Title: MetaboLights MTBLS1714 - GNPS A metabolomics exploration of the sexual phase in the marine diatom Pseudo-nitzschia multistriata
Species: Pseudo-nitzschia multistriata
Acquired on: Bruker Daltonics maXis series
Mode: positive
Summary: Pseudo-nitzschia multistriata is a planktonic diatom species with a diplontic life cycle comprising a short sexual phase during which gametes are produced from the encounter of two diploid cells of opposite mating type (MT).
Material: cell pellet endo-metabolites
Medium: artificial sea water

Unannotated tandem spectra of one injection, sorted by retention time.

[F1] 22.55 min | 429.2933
90.977: 6%
158.965: 4%
226.952: 7%
323.238: 4%
324.246: 56%
325.251: 15%
326.244: 3%
393.317: 100%
394.320: 23%
395.316: 3%

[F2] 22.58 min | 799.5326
797.662: 14%
799.533: 100%

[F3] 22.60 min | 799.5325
95.086: 3%
797.662: 13%
799.532: 100%

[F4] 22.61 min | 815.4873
747.501: 100%
748.503: 45%
749.508: 12%

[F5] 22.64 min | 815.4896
747.500: 100%
748.502: 42%
749.506: 12%

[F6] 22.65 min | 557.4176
285.242: 5%
307.227: 4%
329.210: 4%
555.475: 3%
557.417: 100%

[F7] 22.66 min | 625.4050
90.977: 9%
557.417: 100%
558.420: 32%
559.425: 5%

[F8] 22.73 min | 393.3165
323.238: 7%
324.246: 100%
325.251: 24%
326.252: 4%
393.317: 74%

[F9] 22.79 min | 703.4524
90.977: 4%
635.464: 100%
636.468: 36%
637.472: 11%
701.567: 3%

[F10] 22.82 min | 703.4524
226.951: 5%
635.464: 100%
636.467: 38%
637.473: 12%

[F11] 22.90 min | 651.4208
90.977: 8%
583.433: 100%
584.436: 39%
585.438: 6%
596.384: 10%
649.450: 4%

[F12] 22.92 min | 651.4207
90.977: 8%
583.433: 100%
584.436: 40%
585.441: 8%
596.383: 36%
597.386: 9%
649.449: 4%

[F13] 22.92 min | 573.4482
389.209: 8%
571.434: 3%
571.468: 3%
573.449: 100%

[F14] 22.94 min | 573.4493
389.210: 2%
573.449: 100%

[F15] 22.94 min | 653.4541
90.977: 5%
541.330: 8%
542.333: 3%
553.329: 4%
583.433: 27%
584.436: 13%
585.443: 6%
596.384: 100%
597.388: 36%
598.389: 9%
653.455: 37%

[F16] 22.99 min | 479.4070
195.136: 100%
196.139: 13%
223.166: 3%
479.407: 65%

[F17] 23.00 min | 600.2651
415.190: 4%
429.207: 7%
430.215: 5%
445.202: 5%
457.238: 4%
460.225: 5%
461.197: 5%
462.203: 4%
475.215: 5%
476.218: 4%
531.240: 5%
591.260: 10%
592.265: 6%
600.265: 100%

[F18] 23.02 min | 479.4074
195.136: 100%
196.139: 10%
479.407: 57%

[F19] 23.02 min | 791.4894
85.028: 3%
495.293: 3%
723.501: 100%
724.504: 38%
725.509: 13%
745.482: 3%

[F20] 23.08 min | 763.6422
324.246: 19%
325.250: 5%
393.316: 100%
394.319: 27%
395.318: 4%

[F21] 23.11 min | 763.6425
324.245: 18%
325.249: 5%
393.316: 100%
394.319: 21%
395.315: 4%

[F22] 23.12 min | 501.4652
130.159: 2%
499.448: 16%
501.464: 100%

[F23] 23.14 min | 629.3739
90.976: 3%
559.432: 29%
560.435: 12%
561.439: 2%
627.531: 4%
629.373: 100%

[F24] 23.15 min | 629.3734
90.977: 5%
559.434: 39%
560.437: 17%
561.441: 5%
627.532: 5%
629.374: 100%

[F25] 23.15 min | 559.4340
293.126: 11%
309.244: 3%
331.227: 3%
557.492: 26%
559.434: 100%

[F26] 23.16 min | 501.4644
499.449: 13%
501.465: 100%

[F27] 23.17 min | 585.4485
181.123: 3%
275.197: 3%
331.224: 3%
585.448: 100%

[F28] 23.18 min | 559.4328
293.127: 14%
331.224: 4%
557.491: 33%
559.433: 100%

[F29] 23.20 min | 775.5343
521.309: 4%
775.533: 100%

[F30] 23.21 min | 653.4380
90.977: 7%
585.450: 100%
586.453: 43%
587.456: 8%
594.368: 13%
595.373: 8%
